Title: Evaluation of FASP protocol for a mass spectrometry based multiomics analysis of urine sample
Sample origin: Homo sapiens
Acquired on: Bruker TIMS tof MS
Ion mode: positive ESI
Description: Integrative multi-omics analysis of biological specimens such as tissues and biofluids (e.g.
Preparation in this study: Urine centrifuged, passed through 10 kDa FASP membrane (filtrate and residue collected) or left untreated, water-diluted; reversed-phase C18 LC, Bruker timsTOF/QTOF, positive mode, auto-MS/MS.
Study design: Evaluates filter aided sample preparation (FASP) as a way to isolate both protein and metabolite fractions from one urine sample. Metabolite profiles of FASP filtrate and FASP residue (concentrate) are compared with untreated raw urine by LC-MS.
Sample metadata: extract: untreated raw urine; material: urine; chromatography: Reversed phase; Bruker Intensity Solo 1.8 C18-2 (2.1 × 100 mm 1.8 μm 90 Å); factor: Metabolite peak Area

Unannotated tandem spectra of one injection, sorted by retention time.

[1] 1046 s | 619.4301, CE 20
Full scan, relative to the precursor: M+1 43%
strong (>30%): 619.4293
weak (<5%): 123.1672 172.1102 202.0339 234.2151 256.9706 270.9735 271.7967 305.1677 307.6964 310.3184 336.4056 339.2714 378.2130 433.2297 488.9303 550.1129 572.9944

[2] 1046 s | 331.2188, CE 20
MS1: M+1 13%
strong (>30%): 41.0408 89.0581 179.0871 200.1035 331.2220
medium (5-30%): 67.0232 163.9229 173.9233 232.8292 278.0511 300.6980 307.1590

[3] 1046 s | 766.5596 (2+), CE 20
strong (>30%): 184.0708 766.5626 768.5759
medium (5-30%): 136.1196 186.0736 520.5057 542.4801 568.5037 577.4928 707.4455 707.4830 725.5452 746.5972 751.5521 758.5720 769.5856 780.5341 781.5438

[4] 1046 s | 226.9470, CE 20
strong (>30%): 45.0322 55.0543 90.9758 143.1149
medium (5-30%): 51.7455 52.0195 69.6240 83.4796 87.6004 88.1028 90.4190 96.1135 104.6948 128.0890 158.1826 209.5599

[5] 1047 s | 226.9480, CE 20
strong (>30%): 56.0558
medium (5-30%): 62.9339 92.4026 96.2091 113.2345 116.6348 149.0167 221.0718

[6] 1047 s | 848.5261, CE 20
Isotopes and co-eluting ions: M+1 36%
strong (>30%): 146.9795 184.0716 597.4782 599.4976 780.5413 782.5535
medium (5-30%): 395.3122 432.8691 571.5106 575.4938 600.5645 667.5217 722.4711 723.4813 774.5978 779.5834 835.6522 848.5319

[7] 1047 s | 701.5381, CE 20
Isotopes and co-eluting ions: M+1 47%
strong (>30%): 184.0707 333.1996 701.5366
medium (5-30%): 334.2008 335.2145 336.2174
weak (<5%): 45.0329 57.0699 62.9826 89.0596 124.9986 175.1444 625.2375

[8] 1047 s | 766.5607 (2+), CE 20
strong (>30%): 146.9795 184.0707 766.5581 768.5776
medium (5-30%): 41.0377 57.0694 86.0944 561.5140 570.5201 585.4764 597.4784 707.4978 751.5617 752.5640 764.5439 769.5823 780.5552 781.5507

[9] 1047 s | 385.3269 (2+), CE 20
strong (>30%): 60.0437 69.0687 71.0825 184.0710 208.0175 248.2329 264.2678 338.3341
medium (5-30%): 43.1837 49.5334 57.0681 89.0850 191.1764 227.1251 262.2507 265.6089 271.1472 447.3212

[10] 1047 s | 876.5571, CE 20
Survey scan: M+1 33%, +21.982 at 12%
strong (>30%): 146.9791 625.5115 626.5062 748.5482 749.4952 780.5387 808.5713 809.6345 874.6638
medium (5-30%): 162.9545 184.0703 315.0911 465.2282 625.5667 767.5600 807.5624 836.6469 865.3904

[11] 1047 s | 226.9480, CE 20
strong (>30%): 44.0485
medium (5-30%): 42.6021 44.4938 63.9027 84.7857 99.7750 127.3820 129.5017 140.4408 153.4233 159.1448 167.9397 169.7000 173.2772 179.9484 184.9201 216.4782

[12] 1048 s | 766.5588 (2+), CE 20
strong (>30%): 146.9798 184.0713 766.5620
medium (5-30%): 55.0529 57.0686 60.0440 95.0838 583.4664 652.5839 725.5456 726.5540 727.5546 764.5459 768.5753 769.5562 770.6010 779.6050 780.5433

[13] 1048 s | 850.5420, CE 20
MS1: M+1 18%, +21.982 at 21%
strong (>30%): 146.9796 576.4954 599.4895 780.5410 784.0254 848.5233 850.5386
medium (5-30%): 43.0535 140.0648 467.2452 538.2700 575.4919 723.4858 780.5960 781.5457 834.5758 835.6544 837.7978

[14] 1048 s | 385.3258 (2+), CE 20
strong (>30%): 41.0380 57.0699 82.9436 83.0848 184.0712 264.2638 265.2652 338.3375 387.2319
medium (5-30%): 40.6351 53.8525 66.1932 68.3226 75.4648 79.1823 236.0304 388.3489 449.3356

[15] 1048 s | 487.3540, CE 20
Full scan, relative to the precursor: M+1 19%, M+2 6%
strong (>30%): 487.3546
weak (<5%): 43.0544 139.8285 158.1334 184.0688 292.2096 361.6779 381.0610 394.2308 406.4828 425.3910 444.4103 485.3434

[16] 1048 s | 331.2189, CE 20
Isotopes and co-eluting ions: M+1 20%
strong (>30%): 45.0333 331.2177
medium (5-30%): 112.0069 213.8775 221.1887 222.9876 276.8442 298.3044

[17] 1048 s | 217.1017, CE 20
strong (>30%): 55.0540 189.1637
medium (5-30%): 119.1262 186.8916

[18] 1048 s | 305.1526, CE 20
strong (>30%): 58.0648 305.1550
medium (5-30%): 92.0803 146.0562 290.0949
weak (<5%): 40.3910 44.3116 47.3133 65.8573 72.1834 72.2288 73.8852 98.3826 119.0987 123.1288 127.2224 178.8999 239.6098

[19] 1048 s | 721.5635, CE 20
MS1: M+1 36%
strong (>30%): 184.0712 353.2239 721.5613
medium (5-30%): 59.0593 124.9970 135.0014 161.1322 294.0039 322.2332 351.1561 351.2069 352.2088 353.2477 542.4813 552.8881 617.4568 719.5217 719.5657

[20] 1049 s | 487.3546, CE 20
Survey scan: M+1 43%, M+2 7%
strong (>30%): 487.3558
weak (<5%): 46.0655 68.0708 109.1378 155.0673 186.1036 203.8475 206.1022 232.8916 263.7417 272.1547 305.6843 315.1750 342.1260 358.8470 367.7293 418.6971 442.4236

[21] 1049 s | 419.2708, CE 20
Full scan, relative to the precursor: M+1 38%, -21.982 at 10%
strong (>30%): 419.2704
medium (5-30%): 57.0702 184.0725
weak (<5%): 65.0372 98.9728 124.8615 134.0945 140.1244 174.1182 184.9798 193.9882 259.2938 278.1219 362.7758 376.8265

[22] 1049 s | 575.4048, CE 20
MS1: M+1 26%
strong (>30%): 575.4042
medium (5-30%): 393.2013 464.3816
weak (<5%): 127.0345 134.9378 182.9420 200.9139 242.9228 288.1715 320.8893 323.7958 337.9265 374.0005 424.3897 454.3482 465.3825 551.3258 573.4138

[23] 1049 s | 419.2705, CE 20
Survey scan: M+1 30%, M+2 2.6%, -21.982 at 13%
strong (>30%): 419.2703
medium (5-30%): 184.0765
weak (<5%): 45.0317 81.0686 152.9990 177.2053 192.1232 224.8833 226.9458 237.9895 242.8002 243.8839 247.1247 333.1612 349.6792 350.8552 360.1724 373.3020

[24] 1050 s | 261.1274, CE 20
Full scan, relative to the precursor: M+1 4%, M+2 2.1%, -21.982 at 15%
strong (>30%): 261.1282
weak (<5%): 152.8632 161.9808 168.1394 204.0630 252.7602

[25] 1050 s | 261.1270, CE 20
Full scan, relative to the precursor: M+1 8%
strong (>30%): 261.1303
medium (5-30%): 78.9154 110.0461 150.0161 165.9597 167.9926

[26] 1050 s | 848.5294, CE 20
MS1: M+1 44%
strong (>30%): 146.9783 175.0800 184.0714 575.4989 577.5105 597.4738 598.4797 599.4880 667.5237 721.4655 780.5430 781.5423 782.5530 784.5449 848.5318
medium (5-30%): 278.1663 666.6092 846.6285

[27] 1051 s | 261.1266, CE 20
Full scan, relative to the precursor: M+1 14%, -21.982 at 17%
strong (>30%): 261.1277
weak (<5%): 45.0723 112.8468 159.8236

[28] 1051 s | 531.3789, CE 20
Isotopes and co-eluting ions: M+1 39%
strong (>30%): 531.3795
weak (<5%): 82.0270 90.9755 104.9877 115.9974 177.1068 196.0558 229.2029 264.2654 340.9409 341.8296 349.1824 359.1953 387.0179 406.8885 470.8140 518.4661 529.3701

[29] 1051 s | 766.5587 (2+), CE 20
strong (>30%): 146.9789 184.0702 766.5606 768.5787
medium (5-30%): 71.0884 129.0500 129.9854 268.0212 360.9703 415.0355 417.0399 440.2247 570.5187 571.5190 725.5497 753.5763 764.5397 769.4653

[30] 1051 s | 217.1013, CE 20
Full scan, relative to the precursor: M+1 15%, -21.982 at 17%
strong (>30%): 42.0326 57.0676 217.1027
medium (5-30%): 154.9965 196.0074

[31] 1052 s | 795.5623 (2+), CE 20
strong (>30%): 146.9793 184.0706
medium (5-30%): 589.5071 591.5184 597.4792 599.4958 626.5753 753.5762 780.5044 780.5376 781.5415 782.5529 783.5626 786.5988 793.5715 795.5611 808.5757 809.6405

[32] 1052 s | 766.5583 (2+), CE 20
strong (>30%): 146.9796 184.0710 415.0348 766.5575
medium (5-30%): 60.0416 116.0517 155.1761 416.0416 471.0977 542.4826 568.4982 570.5112 597.4787 707.4921 753.5769 754.5764 768.5773 780.5380

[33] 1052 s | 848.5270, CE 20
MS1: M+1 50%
strong (>30%): 146.9795 184.0703 576.4968 597.4808 599.4922 780.5413 781.5384 782.5481 783.5596 835.9847 846.6269 848.5397
medium (5-30%): 86.0950 142.9441 427.1037 666.5181 723.4550 822.6463

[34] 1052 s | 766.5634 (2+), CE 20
strong (>30%): 146.9781 184.0700 753.5746 766.5580 768.5812
medium (5-30%): 44.0764 172.1120 239.2348 415.0384 417.0377 471.0899 701.5394 707.4880 751.5568 754.5837 757.5823 770.5972 782.5431

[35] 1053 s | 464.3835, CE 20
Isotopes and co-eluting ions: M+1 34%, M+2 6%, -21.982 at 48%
strong (>30%): 464.3823
medium (5-30%): 387.0742
weak (<5%): 44.0415 46.0650 49.9963 177.1089 183.8274 242.8469 243.8839 276.8312 313.8669 316.2242 355.6771 365.0906 374.1282 401.8568 462.6951

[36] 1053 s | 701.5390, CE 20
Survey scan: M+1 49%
strong (>30%): 184.0707 333.1984 335.2151 701.5395
medium (5-30%): 124.9976 334.2014 335.3225
weak (<5%): 90.9759 110.0198 143.0867 149.1301 163.1494 310.1883 370.3505 431.2975 521.8071 616.4636 685.5480

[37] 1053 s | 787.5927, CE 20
strong (>30%): 184.0708
medium (5-30%): 787.5923
weak (<5%): 60.0808 124.9973 185.0749 785.6461

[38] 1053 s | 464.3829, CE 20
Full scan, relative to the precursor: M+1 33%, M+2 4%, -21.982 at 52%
strong (>30%): 464.3825
medium (5-30%): 88.0838
weak (<5%): 45.0331 54.8944 57.9256 94.0583 103.9531 112.0496 125.9352 128.0412 158.1668 181.0208 283.1775 337.1609 385.2968 405.0863 415.2406 447.4534

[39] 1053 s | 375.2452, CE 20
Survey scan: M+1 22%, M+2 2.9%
strong (>30%): 375.2454
weak (<5%): 57.0685 107.9849 134.8392 138.8232 138.8380 173.1144 190.2239 194.1984 249.1102 250.1084 272.0352 280.0570 296.1209 296.1367 310.1357 324.1579

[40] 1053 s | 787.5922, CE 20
strong (>30%): 184.0708
medium (5-30%): 185.0746 787.5938
weak (<5%): 124.9983 785.6412

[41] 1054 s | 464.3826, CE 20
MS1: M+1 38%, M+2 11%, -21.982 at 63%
strong (>30%): 464.3820
medium (5-30%): 387.0753
weak (<5%): 51.9765 60.0815 127.0359 147.9710 170.1631 171.0606 240.1483 314.1621 328.3139 336.1923 339.6652 356.2883 356.7034 413.2891 438.1764

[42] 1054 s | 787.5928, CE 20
strong (>30%): 184.0708
medium (5-30%): 185.0739 787.5909
weak (<5%): 785.5799 785.6415

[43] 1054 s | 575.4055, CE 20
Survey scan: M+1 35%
strong (>30%): 575.4044
medium (5-30%): 136.0445
weak (<5%): 80.9826 86.0932 112.0470 323.9768 326.7154 399.9120 448.7178 464.3940 467.4506 476.5814 495.3214 507.0168 531.4587

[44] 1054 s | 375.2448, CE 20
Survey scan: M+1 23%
strong (>30%): 375.2457
weak (<5%): 45.0325 59.9881 116.1059 172.1117 189.9465 207.9834 214.8164 217.8354 226.0724 245.0858 246.1867 248.0571 273.1926 294.3159 296.1261 300.3438 314.2034

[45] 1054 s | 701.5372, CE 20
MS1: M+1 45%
strong (>30%): 184.0699 333.1987 701.5381
medium (5-30%): 107.0839 124.9972 185.0716 195.0951 334.2007 335.2132 336.2199
weak (<5%): 110.1036 123.1150 148.9225 186.0721 306.2651 315.1933 565.4365 589.4440

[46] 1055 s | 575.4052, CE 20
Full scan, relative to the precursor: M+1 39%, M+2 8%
strong (>30%): 575.4030
weak (<5%): 45.0334 74.9006 83.0665 98.8946 125.9366 150.9188 216.1820 224.9587 274.7287 292.0981 332.0862 396.7237 454.2777 465.3854 486.3422 515.3500 573.4330

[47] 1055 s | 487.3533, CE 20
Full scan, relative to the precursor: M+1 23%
strong (>30%): 487.3534
weak (<5%): 45.0323 59.0613 60.0438 133.0851 291.2244 305.1519 307.1674 343.1701 442.3985

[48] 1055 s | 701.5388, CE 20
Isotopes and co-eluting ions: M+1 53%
strong (>30%): 184.0704 333.1975 335.2154 701.5381
medium (5-30%): 185.0754 334.2019 335.2479 336.2167
weak (<5%): 60.0793 86.0961 104.1054 123.1163 124.9986 147.1159 175.1364 331.1822 495.4368 498.8989

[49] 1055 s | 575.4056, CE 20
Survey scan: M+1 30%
strong (>30%): 575.4035
weak (<5%): 45.0330 136.0556 264.2639 371.2268 393.1982 394.1964 440.1422 455.2936 455.3235 463.3208 464.3831 476.4845 476.5112 516.7827 559.4528

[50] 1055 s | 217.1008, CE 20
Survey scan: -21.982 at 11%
strong (>30%): 114.1378 128.0890 145.1322 146.1451

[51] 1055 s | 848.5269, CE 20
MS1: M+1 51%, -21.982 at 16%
strong (>30%): 146.9793 184.0700 527.3188 575.4986 577.5207 597.4756 599.4901 617.0552 666.6038 722.4678 722.5399 723.4793 780.5057 780.5376 781.5430 782.5546 808.5653 848.5348

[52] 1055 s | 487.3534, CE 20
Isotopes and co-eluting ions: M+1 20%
strong (>30%): 487.3531
weak (<5%): 46.0666 165.0881 200.0723 216.9183 271.1465 291.2322 316.1825 317.1781

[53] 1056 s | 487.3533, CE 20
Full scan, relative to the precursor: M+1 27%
strong (>30%): 487.3536
weak (<5%): 42.0409 46.0641 53.0377 60.0440 315.1830 424.5023

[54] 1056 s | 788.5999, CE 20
strong (>30%): 184.0707
medium (5-30%): 185.0730 786.5905 788.6052
weak (<5%): 124.9978 186.0753 504.8539

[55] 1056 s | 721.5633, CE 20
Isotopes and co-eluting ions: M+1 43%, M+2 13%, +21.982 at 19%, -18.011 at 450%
strong (>30%): 184.0701 351.2111 353.2249 719.5339 721.5637
medium (5-30%): 90.9791 124.9965 174.0803 349.2342 353.2582 354.1723 377.2542 485.9845 542.4778 563.4346 605.5490 719.5097 719.5799

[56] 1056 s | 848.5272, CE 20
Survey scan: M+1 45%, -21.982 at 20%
strong (>30%): 146.9798 597.4778 599.4903 780.5353 782.5533 848.5179
medium (5-30%): 46.0375 137.1298 184.0699 575.4980 576.4973 577.5053 618.3604 625.5096 722.4736 781.5393 823.6444 831.5862

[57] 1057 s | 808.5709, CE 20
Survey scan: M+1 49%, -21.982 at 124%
strong (>30%): 146.9802 184.0713 808.5684
medium (5-30%): 124.9968 603.5284 604.5312 625.5051 626.5746 627.5178 749.4959 780.5403 782.5535 806.5575
weak (<5%): 43.0537 599.4949 606.5464 623.4873 624.4936

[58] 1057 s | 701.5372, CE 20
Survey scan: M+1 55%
strong (>30%): 184.0700 333.1991 335.2138 701.5381
medium (5-30%): 95.0840 185.0749 334.2025
weak (<5%): 57.0690 67.0566 81.0678 97.0956 109.1004 124.9982 135.1135 173.1258 335.2424 336.2188 660.2855

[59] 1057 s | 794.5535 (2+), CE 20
strong (>30%): 146.9791 184.0697 780.5418 782.5524 796.5138
medium (5-30%): 86.0958 611.4893 779.5902 781.5461 783.5587 784.5681 794.5556 796.6047 804.5459 808.5797 810.5738 811.5869 836.6127

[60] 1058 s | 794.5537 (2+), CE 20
strong (>30%): 184.0708 782.5549
medium (5-30%): 43.0532 146.9790 597.4721 598.5378 625.5062 627.5765 780.5375 781.5439 783.5612 792.5750 794.5556 804.5417 806.5544 808.5714 809.5740 809.6339

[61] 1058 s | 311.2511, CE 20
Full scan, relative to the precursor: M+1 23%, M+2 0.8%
strong (>30%): 311.2506
medium (5-30%): 142.9369 156.9949 220.0075 221.7969 237.8055 275.1946 293.2228

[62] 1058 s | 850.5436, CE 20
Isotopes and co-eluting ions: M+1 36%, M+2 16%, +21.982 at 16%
strong (>30%): 146.9783 184.0697 240.2352 542.4895 575.4940 577.5078 597.4780 598.4856 599.4970 625.4972 718.6346 723.4798 780.5387 782.5528 783.5577 809.6164 841.2460 848.5287

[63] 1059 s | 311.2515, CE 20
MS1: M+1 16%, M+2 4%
strong (>30%): 43.0164 109.0984 142.9312 257.2397 275.1944 293.2012 311.2505
medium (5-30%): 64.9701 80.9572 81.8875 109.1148 122.0048 130.8539 159.8872 257.0663 284.2601

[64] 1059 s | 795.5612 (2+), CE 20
strong (>30%): 146.9785 184.0711 782.5537 808.5734
medium (5-30%): 42.0409 577.5109 589.5083 603.5225 621.4781 780.5430 781.5439 793.5821 795.5637 797.5144 798.5273 809.5876 810.5845 949.0336

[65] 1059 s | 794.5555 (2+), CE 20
strong (>30%): 146.9796 184.0706 782.5525
medium (5-30%): 109.0998 542.4877 599.4920 626.5712 780.5381 783.5563 792.5512 792.5794 794.5547 796.5150 796.6068 806.5606 808.5706 809.5735 810.5784

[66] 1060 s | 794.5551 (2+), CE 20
strong (>30%): 146.9799 184.0703 780.5393 781.5458 794.5542 808.5739
medium (5-30%): 569.5023 577.5131 597.4721 782.5576 792.5718 796.5649 796.6090 797.5211 804.5424 809.5745 809.6405 810.5813

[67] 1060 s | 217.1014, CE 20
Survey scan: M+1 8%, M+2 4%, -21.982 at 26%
strong (>30%): 44.1830 46.4416 54.2535 65.4295 66.6249 68.8445 75.3065 79.0816 116.6008 128.6839 141.0823 141.5644 150.5093 158.4516 212.3174

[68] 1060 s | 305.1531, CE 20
strong (>30%): 91.0530 212.2345 305.1513
medium (5-30%): 43.0528 45.0320 57.0696 59.0681 293.2895
weak (<5%): 41.4609 43.9232 56.9560 61.5822 63.3911 78.8247 83.9887 84.2742 89.8371 114.1562

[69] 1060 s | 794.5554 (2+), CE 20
strong (>30%): 146.9796 184.0704
medium (5-30%): 570.5103 599.4897 612.4959 628.5255 725.5462 749.4959 780.5393 781.5449 782.5538 783.5594 792.5763 796.5140 809.5663 809.6400 810.6396 837.6603

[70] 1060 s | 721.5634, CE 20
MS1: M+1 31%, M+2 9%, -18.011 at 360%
strong (>30%): 75.0421 184.0703 351.2094 353.2283 719.5291 721.5634
medium (5-30%): 40.9616 123.1303 124.9982 133.0981 251.1236 277.0882 351.2354 352.2168 354.2228 369.3484 542.4767 719.6458

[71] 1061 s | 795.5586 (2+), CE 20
strong (>30%): 146.9796 184.0712 780.5406 782.5554 808.5754
medium (5-30%): 57.0686 125.0010 564.7664 570.5137 599.4924 652.5856 781.5382 783.5583 793.5825 797.6035 809.5684 809.6416 810.5851

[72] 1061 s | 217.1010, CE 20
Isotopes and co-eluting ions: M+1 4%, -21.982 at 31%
strong (>30%): 70.0653 135.1130 200.1417 217.1011
medium (5-30%): 60.8885 113.0740 136.9499 197.1908 211.9831

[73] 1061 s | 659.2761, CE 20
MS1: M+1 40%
strong (>30%): 659.2787
medium (5-30%): 45.0330 148.9228 226.9480 247.8735 459.2696 489.3536 502.4552 520.4969 612.0093 644.5156 657.4528
weak (<5%): 89.1236 202.0517 251.0938 252.9902 319.3820 349.3561

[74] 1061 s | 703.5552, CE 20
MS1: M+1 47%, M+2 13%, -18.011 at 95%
strong (>30%): 184.0706 333.1994 335.2137 701.5367 703.5546
medium (5-30%): 124.9992 185.0746 336.2189 337.2171
weak (<5%): 43.0535 136.1181 225.1093 248.1288 319.2162 334.2498 369.3500 370.3556 685.5474
